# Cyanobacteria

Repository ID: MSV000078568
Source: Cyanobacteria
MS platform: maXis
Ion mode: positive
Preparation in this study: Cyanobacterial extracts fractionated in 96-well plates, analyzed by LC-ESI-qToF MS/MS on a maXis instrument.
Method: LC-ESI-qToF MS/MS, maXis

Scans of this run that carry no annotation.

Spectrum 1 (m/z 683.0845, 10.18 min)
133.986 93
158.960 82
254.929 85
298.287 89
463.764 100
611.394 91
614.335 93
651.401 95
679.483 96
681.497 85

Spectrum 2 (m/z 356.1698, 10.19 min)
103.040 29
158.968 41
184.975 26
185.119 26
265.183 27
287.113 26
288.934 32
315.293 28
338.344 100
339.346 28

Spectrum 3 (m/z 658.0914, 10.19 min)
247.152 58
256.131 76
265.142 92
274.141 59
310.166 80
456.839 60
486.279 84
546.309 79
598.413 90
655.482 100

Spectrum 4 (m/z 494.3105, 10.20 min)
149.031 32
226.956 100
287.258 33
373.186 42
425.364 52
427.280 44
427.362 35
449.353 33
492.301 56
492.549 74

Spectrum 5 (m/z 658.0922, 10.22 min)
228.139 98
246.145 45
247.134 49
252.876 45
274.143 95
292.152 45
314.137 39
426.260 67
486.281 61
598.402 100

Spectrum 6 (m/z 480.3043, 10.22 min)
105.082 48
123.084 39
221.970 39
228.265 44
263.162 41
270.146 39
430.355 50
441.301 100
478.486 43
478.539 39

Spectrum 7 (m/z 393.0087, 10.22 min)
57.957 46
119.085 42
147.125 64
175.154 53
267.161 48
321.890 50
387.190 48
391.210 43
391.280 100
391.371 42

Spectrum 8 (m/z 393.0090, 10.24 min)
107.968 40
149.024 61
167.032 42
172.120 41
198.984 41
265.965 43
354.720 37
369.232 54
377.338 43
391.279 100

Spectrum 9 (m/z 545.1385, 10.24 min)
303.226 14
315.142 16
381.354 14
474.958 17
480.277 14
491.376 14
510.335 14
529.382 15
542.348 14
543.402 100

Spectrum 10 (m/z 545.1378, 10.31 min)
125.039 15
127.036 21
188.104 15
278.297 16
391.203 13
398.300 13
419.267 14
481.266 21
543.271 14
543.401 100

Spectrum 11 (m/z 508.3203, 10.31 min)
256.298 100
257.267 40
270.317 49
284.327 40
303.899 38
306.894 56
371.158 49
421.254 40
474.329 40
508.321 75

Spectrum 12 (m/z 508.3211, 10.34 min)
232.100 100
256.300 78
270.221 90
270.312 81
284.334 87
389.327 79
437.255 90
438.239 84
476.281 81
499.851 83

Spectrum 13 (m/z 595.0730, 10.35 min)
121.069 74
200.114 75
264.266 93
351.219 83
524.213 73
525.285 84
544.511 100
592.878 75
593.359 73
593.427 87

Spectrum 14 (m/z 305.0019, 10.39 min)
129.992 64
170.853 57
199.122 59
252.027 52
295.099 51
303.102 97
303.142 70
303.187 100

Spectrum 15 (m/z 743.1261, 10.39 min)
226.952 64
241.059 63
257.178 44
265.966 40
270.981 46
313.272 41
317.204 40
362.926 62
469.920 60
741.461 100

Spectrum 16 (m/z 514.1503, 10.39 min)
111.042 46
207.200 53
243.943 68
264.940 55
265.278 46
329.219 48
471.408 100
507.659 58
511.578 45
512.366 92

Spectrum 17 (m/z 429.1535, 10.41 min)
159.120 10
163.111 8
175.151 8
215.175 9
226.951 100
394.354 9
411.361 13
412.363 10
427.284 64
427.352 9

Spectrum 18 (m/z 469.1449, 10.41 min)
105.072 26
116.053 41
155.105 28
172.121 53
226.949 26
400.807 28
420.446 26
466.530 100
467.301 37
467.538 76

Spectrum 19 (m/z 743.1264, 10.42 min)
226.948 96
469.917 100
472.324 44
473.116 65
537.910 44
605.889 44
708.957 41
739.617 62
740.485 42
741.428 43

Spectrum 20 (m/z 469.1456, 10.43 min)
96.092 36
116.059 41
265.969 37
323.102 38
383.183 47
427.279 50
466.325 43
466.533 70
467.349 66
467.538 100

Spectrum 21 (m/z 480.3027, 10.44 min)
211.179 59
256.301 69
290.203 39
364.890 40
437.227 40
439.277 39
441.295 100
477.434 38
478.363 51
478.787 46

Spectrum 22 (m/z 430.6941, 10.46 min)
131.088 11
175.112 22
184.886 12
226.952 100
295.188 11
311.295 32
365.116 11
411.360 14
427.382 14
428.284 14

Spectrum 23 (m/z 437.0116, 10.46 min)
109.098 55
207.031 53
252.878 100
328.941 51
369.998 57
375.268 56
421.201 49
434.283 82
434.759 48
435.435 54

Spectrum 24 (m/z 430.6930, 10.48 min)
158.963 22
177.130 16
226.952 100
227.955 9
311.297 12
393.347 10
411.369 13
428.233 9
428.287 8
428.372 8

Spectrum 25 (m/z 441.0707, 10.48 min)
108.086 74
111.117 58
220.136 67
221.144 81
270.987 73
275.111 74
306.907 79
315.106 64
439.239 60
439.283 100

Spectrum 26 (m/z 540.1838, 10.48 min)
133.085 13
271.155 30
397.293 100
398.299 23
399.300 10
522.514 10
523.440 35
524.441 15
537.573 10
537.614 18

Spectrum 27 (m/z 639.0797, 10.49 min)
226.955 74
255.232 57
283.269 100
362.920 62
567.450 84
569.299 75
622.501 61
623.500 80
637.316 59
637.458 95

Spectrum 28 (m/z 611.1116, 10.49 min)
122.099 67
175.958 72
231.188 65
243.948 71
252.887 72
265.268 100
540.887 95
575.888 83
608.941 69
609.426 95

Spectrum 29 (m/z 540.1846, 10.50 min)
271.155 16
272.159 14
397.295 100
398.296 37
522.518 11
523.434 48
524.438 30
537.340 15
537.577 15
537.614 21

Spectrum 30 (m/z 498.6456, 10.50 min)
158.968 25
184.886 12
226.951 100
227.953 14
252.875 11
287.073 11
320.868 15
362.926 26
430.914 13
496.545 47

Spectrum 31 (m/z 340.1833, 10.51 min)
131.067 46
133.080 49
137.117 48
206.992 53
224.883 58
271.128 53
273.141 46
338.163 56
338.347 56
340.180 100

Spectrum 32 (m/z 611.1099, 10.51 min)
177.108 57
270.976 70
297.285 52
472.122 53
475.310 59
576.380 69
608.338 58
608.950 76
609.359 69
609.396 100

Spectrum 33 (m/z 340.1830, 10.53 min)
185.891 49
238.120 49
265.102 55
270.996 44
271.124 46
311.154 44
324.179 44
338.114 45
338.166 63
340.181 100

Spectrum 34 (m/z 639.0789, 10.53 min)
127.094 41
177.055 38
177.113 46
226.952 56
243.948 51
283.261 100
350.317 36
499.593 38
571.317 39
622.487 51

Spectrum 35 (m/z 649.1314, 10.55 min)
95.115 26
158.968 46
226.954 36
362.924 30
379.916 26
388.856 26
447.908 40
568.353 27
645.525 51
647.435 100

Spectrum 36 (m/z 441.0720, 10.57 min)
226.965 19
256.920 20
315.159 25
438.238 100
438.500 39
439.231 28
439.292 32
439.331 26
439.370 38
439.502 30

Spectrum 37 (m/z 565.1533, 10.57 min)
158.966 56
226.953 42
227.956 22
294.940 32
362.927 100
430.910 57
561.405 20
562.332 19
562.393 19
563.372 26

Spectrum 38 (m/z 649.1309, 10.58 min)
76.080 36
226.952 100
227.950 45
264.272 51
441.309 35
447.891 37
645.490 36
645.529 49
646.504 63
647.465 64

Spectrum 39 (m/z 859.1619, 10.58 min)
137.140 3
200.954 5
226.953 9
306.939 3
315.159 4
439.288 4
439.373 4
441.296 100
442.300 36
443.299 9

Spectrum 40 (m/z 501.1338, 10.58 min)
135.080 10
158.963 23
226.951 100
227.960 9
228.954 9
295.948 9
441.288 15
466.822 10
499.277 14
499.374 9

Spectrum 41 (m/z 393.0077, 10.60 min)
87.045 71
123.114 59
149.024 59
165.040 60
211.251 100
261.267 63
262.871 58
319.164 73
373.174 58
390.357 77

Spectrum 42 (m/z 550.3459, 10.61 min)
420.279 4
421.278 3
481.260 3
493.537 4
546.421 12
547.334 3
547.422 100
548.425 35

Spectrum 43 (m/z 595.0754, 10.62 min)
173.078 49
188.109 39
253.175 31
264.271 55
397.292 34
457.362 89
591.390 53
591.451 38
592.394 38
593.399 100

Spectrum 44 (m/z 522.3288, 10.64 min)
270.318 96
271.154 100
350.341 52
351.352 46
397.294 73
441.299 65
442.300 63
503.312 47
520.398 100
520.578 82

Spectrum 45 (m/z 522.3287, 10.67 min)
184.890 20
271.153 100
320.906 19
350.340 21
397.293 52
398.293 23
399.306 23
519.283 19
520.398 39
520.583 23

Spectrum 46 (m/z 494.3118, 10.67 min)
135.110 35
149.128 34
226.952 99
242.285 100
353.267 31
357.209 36
411.161 51
427.305 32
447.792 40
463.264 31

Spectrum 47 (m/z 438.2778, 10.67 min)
210.165 80
254.209 78
265.281 74
351.127 61
371.157 100
399.223 68
418.359 73
422.358 74
423.439 62
435.308 77

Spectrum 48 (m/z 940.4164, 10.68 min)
158.963 17
226.952 44
362.940 16
397.225 13
441.317 16
522.595 100
523.601 44
524.601 12
566.888 10
567.206 8

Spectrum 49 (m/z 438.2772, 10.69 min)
185.890 100
210.116 71
227.860 75
243.286 57
256.942 60
314.157 56
366.283 67
371.176 84
406.224 80
436.304 68

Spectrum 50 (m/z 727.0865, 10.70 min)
226.951 100
304.111 50
320.866 61
453.905 51
588.480 69
590.461 80
593.335 60
685.448 70
724.482 61
725.407 71

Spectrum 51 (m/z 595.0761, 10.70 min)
149.059 48
226.951 38
260.234 45
264.271 51
271.152 50
397.299 62
525.295 51
544.506 52
592.397 39
593.396 100

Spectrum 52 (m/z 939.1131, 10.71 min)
219.175 22
415.173 28
471.243 21
472.245 20
522.597 100
523.600 48
661.403 34
749.440 22
934.639 19
935.644 44

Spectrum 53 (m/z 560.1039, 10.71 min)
293.136 59
293.185 47
406.420 80
500.370 48
542.523 47
557.347 58
557.420 99
558.419 50
558.534 52
558.568 100

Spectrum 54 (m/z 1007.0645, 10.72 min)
226.953 16
296.983 6
311.155 6
588.454 5
779.343 5
939.591 100
940.602 63
941.596 22
942.610 8
943.599 8

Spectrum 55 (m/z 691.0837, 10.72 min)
205.087 44
223.098 48
226.953 19
251.094 100
252.094 22
519.294 25
631.413 22
632.420 23
688.472 25
689.491 31

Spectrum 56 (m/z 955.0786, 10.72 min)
226.950 100
362.923 31
362.958 34
458.871 32
477.269 30
539.396 34
545.413 39
546.440 44
549.282 36
551.635 35

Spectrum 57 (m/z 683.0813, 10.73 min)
141.100 55
158.971 66
226.955 99
251.090 99
394.968 57
399.263 55
436.974 68
613.339 80
618.503 100
680.494 87

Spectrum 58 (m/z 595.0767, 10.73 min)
162.131 72
175.953 48
261.254 50
397.301 57
457.356 76
539.512 50
592.397 88
593.323 52
593.360 88
593.394 100

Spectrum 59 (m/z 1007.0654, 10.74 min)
138.054 6
226.954 10
430.921 11
588.494 6
589.562 7
591.397 12
939.590 100
940.600 43
941.598 9
942.611 8

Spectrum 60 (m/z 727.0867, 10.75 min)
135.002 58
137.044 58
226.952 83
265.960 85
320.861 82
320.956 60
457.363 75
473.277 60
685.433 100
725.439 79

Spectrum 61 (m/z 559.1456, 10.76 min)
123.092 50
199.098 44
258.917 54
271.170 45
293.136 51
419.288 45
555.385 66
556.326 73
557.348 58
557.429 100

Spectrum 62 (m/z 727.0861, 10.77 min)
158.968 97
237.145 85
252.875 92
311.218 82
315.163 82
477.386 82
655.472 84
657.471 100
705.506 89
723.490 95

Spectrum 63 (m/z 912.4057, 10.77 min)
226.951 19
362.920 9
430.924 11
439.502 11
481.552 12
494.563 100
495.567 39
496.578 12
498.903 12
909.630 9

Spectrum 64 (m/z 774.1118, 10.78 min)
158.969 28
226.950 50
430.913 12
498.898 12
566.894 10
634.878 13
714.487 15
770.844 10
771.486 100
772.495 34

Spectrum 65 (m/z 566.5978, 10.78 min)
158.964 36
226.952 54
294.940 23
362.927 76
398.308 14
430.914 100
548.493 13
564.365 13
564.469 16
566.592 12

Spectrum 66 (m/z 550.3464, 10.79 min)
143.088 12
265.955 10
287.154 11
294.310 11
481.261 20
492.551 36
493.553 11
546.414 32
547.422 100
548.426 44

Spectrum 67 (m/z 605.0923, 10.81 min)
158.961 75
225.071 79
381.147 60
460.333 72
469.924 67
493.278 100
586.505 98
602.451 61
603.343 77
603.452 91

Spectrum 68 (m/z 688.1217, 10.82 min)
205.085 36
233.079 64
251.092 100
269.101 54
271.080 32
469.919 26
571.400 29
628.447 36
684.435 33
686.460 34

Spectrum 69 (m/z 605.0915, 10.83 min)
197.972 43
207.063 45
225.077 98
262.253 46
433.254 41
460.338 41
493.278 100
494.286 39
586.518 54
603.508 38

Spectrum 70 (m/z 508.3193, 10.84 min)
185.981 17
199.100 17
226.955 20
231.113 19
237.246 18
257.306 19
438.233 25
441.302 100
442.296 31
506.535 19

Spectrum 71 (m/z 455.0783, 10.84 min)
226.252 49
258.279 28
317.170 33
320.872 27
407.356 28
416.331 28
419.251 38
452.509 34
453.294 100
453.532 28

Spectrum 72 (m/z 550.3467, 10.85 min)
280.902 33
411.314 27
441.299 33
481.256 58
482.262 38
492.555 46
546.423 42
547.421 100
548.424 43
550.345 31

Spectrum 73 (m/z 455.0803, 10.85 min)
175.010 100
187.145 51
226.257 59
315.160 54
318.159 56
419.243 54
419.765 52
453.216 90
453.255 59
453.286 50

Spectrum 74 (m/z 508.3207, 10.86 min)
122.096 21
356.337 25
437.237 23
441.178 20
441.240 20
441.298 100
442.296 29
443.316 36
458.423 21
506.524 35

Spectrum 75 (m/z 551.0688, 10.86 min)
121.063 63
122.098 71
271.154 52
397.287 61
441.300 52
481.257 61
492.549 100
547.418 70
548.426 81
549.419 98

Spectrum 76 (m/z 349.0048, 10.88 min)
57.943 72
130.087 84
185.157 81
191.160 100
198.869 61
254.955 72
278.910 89
331.259 61
333.283 72
347.251 63

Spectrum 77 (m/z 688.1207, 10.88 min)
205.088 49
226.954 54
244.133 40
251.092 70
290.141 60
404.204 39
404.909 43
628.449 84
684.430 54
686.438 100

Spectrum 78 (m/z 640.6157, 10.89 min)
152.074 64
213.109 68
260.193 64
504.937 78
515.402 67
570.312 100
637.370 99
638.378 74
638.465 95
638.553 71

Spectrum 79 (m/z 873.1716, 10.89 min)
226.951 60
305.104 20
323.108 16
438.502 43
439.506 17
441.295 100
442.301 26
455.309 98
456.317 22
494.576 14

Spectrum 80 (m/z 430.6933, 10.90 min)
149.024 15
158.965 30
226.953 100
227.952 10
228.964 8
311.294 12
389.344 8
415.259 17
428.239 9
429.169 11

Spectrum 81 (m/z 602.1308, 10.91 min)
161.060 28
179.073 33
207.066 37
225.077 100
299.153 20
433.256 37
490.313 17
545.380 58
600.424 28
600.490 20

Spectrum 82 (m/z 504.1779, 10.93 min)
226.955 82
252.876 55
268.268 50
273.193 50
281.099 46
381.203 46
438.252 47
500.800 52
501.521 69
502.389 100

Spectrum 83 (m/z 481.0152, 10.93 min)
229.132 8
236.238 19
264.269 10
315.158 8
361.704 8
441.297 100
442.302 38
447.453 9
459.374 10
464.446 16

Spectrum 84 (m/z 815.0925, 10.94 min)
135.080 44
150.126 66
161.022 49
189.091 52
226.953 100
270.981 53
385.237 62
677.897 45
811.567 47
813.519 49

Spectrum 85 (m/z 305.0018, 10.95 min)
141.985 41
147.106 36
165.012 43
192.102 36
212.241 38
287.147 41
287.744 57
303.103 38
303.146 100
303.181 53

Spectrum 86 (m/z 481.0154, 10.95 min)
226.216 21
236.236 38
315.157 24
441.297 100
442.295 33
446.430 16
464.442 18
464.470 27
478.427 17
479.249 30

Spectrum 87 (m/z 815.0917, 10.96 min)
134.104 45
150.131 54
158.967 59
161.017 44
226.954 100
291.191 43
455.314 58
479.850 49
812.596 73
813.493 52

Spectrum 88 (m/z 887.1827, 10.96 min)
158.966 8
217.101 11
226.951 17
455.312 100
456.316 33
457.314 15
469.286 7
494.568 8
495.571 7
600.323 7

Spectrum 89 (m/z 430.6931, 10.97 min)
127.148 17
149.025 10
167.034 8
177.122 10
226.953 100
227.958 6
311.296 6
362.933 7
415.248 7
427.240 6

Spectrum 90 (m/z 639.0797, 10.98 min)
162.024 37
226.951 40
255.229 45
272.201 35
283.263 100
362.928 43
432.923 65
569.307 40
635.438 46
637.437 35

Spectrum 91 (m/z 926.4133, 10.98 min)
158.965 5
226.952 10
294.942 5
362.929 6
430.912 10
494.565 100
495.570 41
496.566 8
509.580 4
924.637 6

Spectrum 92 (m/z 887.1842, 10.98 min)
226.949 10
270.981 8
438.499 7
455.313 100
456.316 42
457.317 8
470.333 6
471.292 7
494.561 9
815.512 8

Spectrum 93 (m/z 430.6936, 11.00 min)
127.151 8
149.021 9
158.964 31
226.952 100
227.962 11
311.287 13
320.866 9
362.919 10
411.363 7
428.285 8

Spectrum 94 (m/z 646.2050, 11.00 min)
210.991 55
320.257 50
437.269 56
502.418 61
572.465 49
598.536 54
629.556 57
642.925 100
643.399 53
644.514 58

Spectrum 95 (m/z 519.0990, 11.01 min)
270.317 51
384.739 45
407.240 91
441.294 61
451.221 40
455.316 67
477.300 51
516.523 39
517.314 86
517.368 100

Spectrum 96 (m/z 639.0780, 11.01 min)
158.962 41
226.950 61
283.263 100
311.292 73
312.336 30
346.314 28
569.306 38
571.223 30
635.362 33
637.448 42

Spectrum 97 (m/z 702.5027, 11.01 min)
158.964 40
226.955 100
265.969 20
292.153 21
320.146 23
362.925 42
430.911 58
498.897 42
534.305 20
700.475 54

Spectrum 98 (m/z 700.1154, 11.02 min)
226.952 100
228.137 20
294.937 21
312.295 19
362.922 21
416.207 30
430.912 70
566.888 24
640.456 28
697.431 27

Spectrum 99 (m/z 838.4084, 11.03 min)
158.966 35
226.952 100
230.982 11
362.928 20
498.908 14
566.887 35
634.875 20
702.861 27
770.844 16
835.496 13

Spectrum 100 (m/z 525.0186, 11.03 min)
254.280 3
270.318 7
312.327 6
320.861 4
388.839 3
455.313 17
456.318 10
521.380 4
522.381 3
522.595 100

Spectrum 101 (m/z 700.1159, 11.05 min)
158.966 35
226.953 100
256.133 28
274.141 40
302.135 39
320.149 51
430.913 58
528.327 38
588.352 31
640.456 73

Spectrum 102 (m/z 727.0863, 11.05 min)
226.956 62
320.863 53
569.318 51
657.368 73
685.440 71
686.434 40
723.548 55
724.440 51
725.446 65
725.490 100

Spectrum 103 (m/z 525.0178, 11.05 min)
270.315 3
293.304 3
312.321 5
388.846 3
455.312 13
456.323 4
521.366 4
522.597 100
523.273 5
523.366 3

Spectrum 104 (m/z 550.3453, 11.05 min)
237.111 31
254.280 26
271.144 27
298.349 39
481.260 100
492.552 40
512.753 35
515.500 35
530.672 28
531.372 27

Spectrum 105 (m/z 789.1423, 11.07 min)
226.953 43
235.101 36
279.089 46
617.400 51
677.428 61
730.531 60
785.517 38
786.509 100
786.573 67
787.523 79

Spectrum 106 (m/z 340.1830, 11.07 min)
102.092 78
116.107 83
144.137 91
146.118 89
184.884 98
207.138 83
338.350 87
340.181 100

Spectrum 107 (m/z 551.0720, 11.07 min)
177.090 45
189.083 58
210.997 46
240.275 52
282.314 64
331.168 45
345.026 50
481.259 100
492.549 100
493.554 63

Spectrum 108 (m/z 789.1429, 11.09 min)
158.966 65
226.952 88
279.089 73
677.425 78
678.417 49
729.529 53
730.532 51
786.518 43
786.577 100
787.530 43

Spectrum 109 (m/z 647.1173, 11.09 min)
162.066 43
226.952 100
235.093 83
405.196 47
423.212 52
516.393 39
535.325 92
536.330 63
545.443 47
645.487 45

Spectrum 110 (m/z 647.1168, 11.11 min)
226.953 66
239.102 54
360.279 57
535.327 88
583.466 59
644.444 83
644.527 65
645.382 100
645.427 70
645.558 66

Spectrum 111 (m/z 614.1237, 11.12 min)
198.110 22
204.150 25
226.948 32
390.187 37
502.314 100
550.491 24
588.365 26
611.404 22
611.924 43
612.412 44

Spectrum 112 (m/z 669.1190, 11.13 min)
158.964 53
226.954 100
265.971 34
311.295 28
362.926 46
401.943 37
430.915 29
666.504 29
667.397 68
667.482 32

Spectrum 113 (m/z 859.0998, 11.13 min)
158.965 38
226.952 100
438.503 88
439.502 35
440.514 37
441.297 81
494.567 27
625.397 30
789.543 29
856.633 36

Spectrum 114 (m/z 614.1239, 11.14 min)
226.957 30
283.270 39
372.179 30
390.192 53
391.198 34
428.242 33
502.314 100
503.319 62
611.939 30
612.530 29

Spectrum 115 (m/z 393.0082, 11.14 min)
149.022 60
226.953 54
259.094 57
296.305 56
322.138 63
349.191 76
362.189 54
386.925 63
391.200 76
391.291 100

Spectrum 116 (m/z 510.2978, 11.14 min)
204.036 7
254.285 7
441.295 18
469.327 7
490.461 8
507.326 19
507.534 9
508.330 20
508.539 16
508.584 100

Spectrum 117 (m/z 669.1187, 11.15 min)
158.965 42
226.954 83
283.267 53
311.291 63
362.929 61
430.912 63
537.439 39
667.401 100
667.443 40
667.508 52

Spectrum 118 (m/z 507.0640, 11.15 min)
264.261 59
282.317 77
437.236 85
440.330 59
441.298 100
463.350 60
464.372 77
504.454 56
504.520 63
505.338 84
